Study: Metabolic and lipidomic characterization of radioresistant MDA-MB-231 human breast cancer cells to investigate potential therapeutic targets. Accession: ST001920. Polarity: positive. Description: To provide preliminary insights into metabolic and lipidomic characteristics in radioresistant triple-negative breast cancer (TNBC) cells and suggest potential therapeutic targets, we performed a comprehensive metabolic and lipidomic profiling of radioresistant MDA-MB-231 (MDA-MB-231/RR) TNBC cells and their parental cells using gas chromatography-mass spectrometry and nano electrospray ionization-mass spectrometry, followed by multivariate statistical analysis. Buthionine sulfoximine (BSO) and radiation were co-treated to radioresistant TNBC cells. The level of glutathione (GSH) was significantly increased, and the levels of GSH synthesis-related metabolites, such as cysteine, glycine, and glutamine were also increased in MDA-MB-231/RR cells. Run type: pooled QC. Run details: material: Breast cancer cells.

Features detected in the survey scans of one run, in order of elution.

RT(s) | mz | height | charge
45 | 579.7 | 2.3e4 | -
45 | 617.0 | 2.2e4 | -
45 | 576.2 | 2.1e4 | -
45 | 680.1 | 1.6e4 | -
45 | 522.7 | 1.6e4 | -
45 | 718.5 | 2.3e4 | -
45 | 1168.4 | 2.2e4 | -
45 | 730.5 | 1.7e4 | -
45 | 734.5 | 2.9e4 | -
45 | 796.8 | 2.1e4 | -
45 | 791.2 | 2.0e4 | -
45 | 624.5 | 1.8e4 | -
45 | 598.1 | 1.6e4 | -
45 | 1009.1 | 3.2e4 | -
45 | 641.0 | 2.7e4 | -
45 | 815.3 | 2.4e4 | -
45 | 812.8 | 1.9e4 | -
45 | 579.8 | 1.7e4 | -
45 | 676.2 | 1.7e4 | -
46 | 592.5 | 2.5e4 | -
46 | 814.5 | 2.1e4 | -
46 | 615.0 | 1.9e4 | -
46 | 625.5 | 1.8e4 | -
46 | 772.7 | 1.7e4 | -
46 | 566.5 | 1.6e4 | -
46 | 759.5 | 2.9e4 | -
46 | 593.0 | 2.5e4 | -
46 | 718.4 | 2.3e4 | -
46 | 1037.2 | 2.1e4 | 1
46 | 1007.3 | 1.6e4 | -
46 | 532.1 | 3.4e4 | -
46 | 811.5 | 2.4e4 | -
46 | 798.9 | 2.3e4 | -
46 | 799.6 | 2.5e4 | -
46 | 608.2 | 2.3e4 | -
46 | 794.3 | 2.0e4 | -
46 | 613.1 | 2.0e4 | -
46 | 825.3 | 1.9e4 | -
46 | 835.4 | 1.6e4 | -
46 | 985.4 | 2.8e4 | -
46 | 1038.8 | 1.8e4 | -
46 | 1033.7 | 1.8e4 | -
46 | 844.4 | 2.3e4 | -
46 | 808.4 | 2.3e4 | 1
46 | 593.5 | 1.8e4 | -
46 | 617.2 | 1.7e4 | -
46 | 562.8 | 2.8e4 | -
46 | 815.5 | 2.3e4 | -
46 | 758.1 | 2.3e4 | -
46 | 822.6 | 2.3e4 | -
46 | 833.8 | 1.7e4 | -
46 | 640.4 | 1.6e4 | -
46 | 768.4 | 2.6e4 | -
46 | 944.1 | 2.2e4 | 1
46 | 640.7 | 2.2e4 | 1
46 | 480.6 | 1.9e4 | -
46 | 838.1 | 1.7e4 | -
46 | 835.8 | 1.6e4 | -
47 | 578.7 | 3.4e4 | -
47 | 585.0 | 2.5e4 | -
47 | 576.3 | 2.4e4 | -
47 | 686.2 | 2.1e4 | -
47 | 735.5 | 1.8e4 | -
47 | 537.2 | 1.7e4 | -
47 | 615.9 | 1.6e4 | -
47 | 795.4 | 1.6e4 | -
47 | 797.4 | 2.1e4 | -
47 | 985.1 | 1.9e4 | -
47 | 504.6 | 1.8e4 | -
47 | 1036.3 | 2.4e4 | -
47 | 718.5 | 2.1e4 | -
47 | 774.3 | 2.1e4 | -
47 | 763.5 | 1.7e4 | -
47 | 707.5 | 1.7e4 | -
47 | 625.0 | 2.4e4 | -
47 | 703.7 | 2.3e4 | -
47 | 626.3 | 2.0e4 | -
47 | 894.7 | 1.9e4 | -
47 | 986.4 | 1.9e4 | -
47 | 677.2 | 1.7e4 | -
47 | 769.4 | 1.6e4 | -
47 | 1087.8 | 1.6e4 | -
47 | 785.0 | 3.4e4 | -
47 | 1009.1 | 3.0e4 | -
47 | 784.0 | 2.2e4 | -
47 | 1072.9 | 1.7e4 | -
47 | 623.8 | 1.6e4 | -
47 | 783.6 | 2.3e4 | -
47 | 685.1 | 2.3e4 | -
47 | 687.8 | 2.0e4 | -
47 | 596.1 | 1.9e4 | -
47 | 809.0 | 1.6e4 | -
47 | 623.0 | 1.6e4 | -
47 | 750.3 | 1.6e4 | -
47 | 611.2 | 2.8e4 | -
47 | 774.6 | 2.6e4 | -
47 | 684.1 | 2.3e4 | -
47 | 792.5 | 1.9e4 | -
47 | 896.4 | 1.9e4 | -
47 | 895.0 | 1.8e4 | -
47 | 777.3 | 1.7e4 | -
47 | 533.1 | 1.6e4 | -
47 | 626.9 | 1.6e4 | -
47 | 592.8 | 3.1e4 | -
47 | 748.4 | 2.4e4 | -
47 | 987.0 | 2.3e4 | -
47 | 704.2 | 2.1e4 | -
47 | 627.1 | 2.1e4 | -
47 | 806.2 | 2.0e4 | -
47 | 821.5 | 2.0e4 | -
47 | 797.8 | 1.9e4 | -
48 | 735.5 | 2.1e4 | -
48 | 1168.4 | 2.0e4 | -
48 | 748.5 | 2.0e4 | -
48 | 565.1 | 1.7e4 | -
48 | 1032.8 | 1.6e4 | -
48 | 813.5 | 1.6e4 | -
48 | 703.5 | 2.5e4 | -
48 | 799.5 | 2.5e4 | -
48 | 508.7 | 2.3e4 | -
48 | 775.8 | 1.6e4 | -
48 | 790.0 | 2.6e4 | 1
48 | 799.1 | 2.1e4 | -
48 | 795.5 | 2.0e4 | -
48 | 825.0 | 1.9e4 | -
48 | 671.0 | 1.9e4 | -
48 | 591.4 | 1.8e4 | -
48 | 592.0 | 1.7e4 | -
48 | 627.8 | 1.7e4 | -
48 | 1037.3 | 1.7e4 | -
48 | 600.3 | 1.6e4 | -
48 | 808.6 | 2.9e4 | -
48 | 579.5 | 2.2e4 | -
48 | 768.1 | 1.6e4 | -
48 | 746.5 | 3.4e4 | 1
48 | 532.3 | 2.4e4 | -
48 | 895.0 | 2.0e4 | -
48 | 815.6 | 1.8e4 | -
48 | 622.3 | 1.7e4 | -
48 | 734.5 | 3.4e4 | -
48 | 1014.0 | 3.4e4 | -
48 | 819.8 | 3.3e4 | -
48 | 833.3 | 2.9e4 | -
48 | 769.5 | 2.7e4 | -
48 | 706.5 | 2.6e4 | -
48 | 625.2 | 2.2e4 | -
48 | 685.9 | 1.9e4 | -
48 | 616.5 | 1.7e4 | -
48 | 1014.3 | 3.2e4 | 1
48 | 611.5 | 2.5e4 | -
48 | 609.8 | 2.2e4 | -
48 | 615.0 | 2.1e4 | -
48 | 797.8 | 2.1e4 | -
48 | 795.9 | 1.6e4 | -
48 | 641.9 | 1.6e4 | -
48 | 608.9 | 3.4e4 | -
48 | 784.9 | 3.0e4 | -
48 | 799.9 | 2.5e4 | -
48 | 531.8 | 2.3e4 | -
48 | 719.9 | 2.2e4 | -
48 | 562.8 | 2.2e4 | -
48 | 577.6 | 1.9e4 | -
48 | 1039.3 | 1.7e4 | -
48 | 1040.0 | 1.6e4 | 1
49 | 578.8 | 3.1e4 | -
49 | 782.5 | 2.7e4 | -
49 | 1169.6 | 1.7e4 | -
49 | 822.2 | 1.7e4 | -
49 | 578.6 | 3.0e4 | -
49 | 810.4 | 2.7e4 | -
49 | 704.6 | 2.3e4 | -
49 | 832.6 | 2.0e4 | -
49 | 805.0 | 3.0e4 | -
49 | 721.4 | 2.6e4 | -
49 | 608.2 | 2.1e4 | -
49 | 718.7 | 2.1e4 | -
49 | 822.0 | 1.9e4 | -
49 | 706.8 | 1.6e4 | -
49 | 584.6 | 1.6e4 | -
49 | 785.7 | 3.5e4 | -
49 | 508.7 | 2.2e4 | -
49 | 796.6 | 2.1e4 | -
49 | 747.5 | 1.8e4 | -
49 | 616.6 | 1.7e4 | -
49 | 670.3 | 1.6e4 | -
49 | 805.3 | 2.6e4 | -
49 | 613.0 | 2.1e4 | -
49 | 1037.5 | 2.0e4 | -
49 | 687.9 | 1.9e4 | -
49 | 775.5 | 1.9e4 | -
49 | 1034.2 | 1.8e4 | -
49 | 798.7 | 2.6e4 | -
49 | 685.9 | 1.8e4 | -
49 | 943.8 | 1.6e4 | 1
49 | 774.1 | 1.6e4 | -
49 | 594.3 | 2.9e4 | -
49 | 822.8 | 2.5e4 | -
49 | 752.3 | 2.0e4 | -
49 | 641.7 | 1.6e4 | -
49 | 795.7 | 2.6e4 | 1
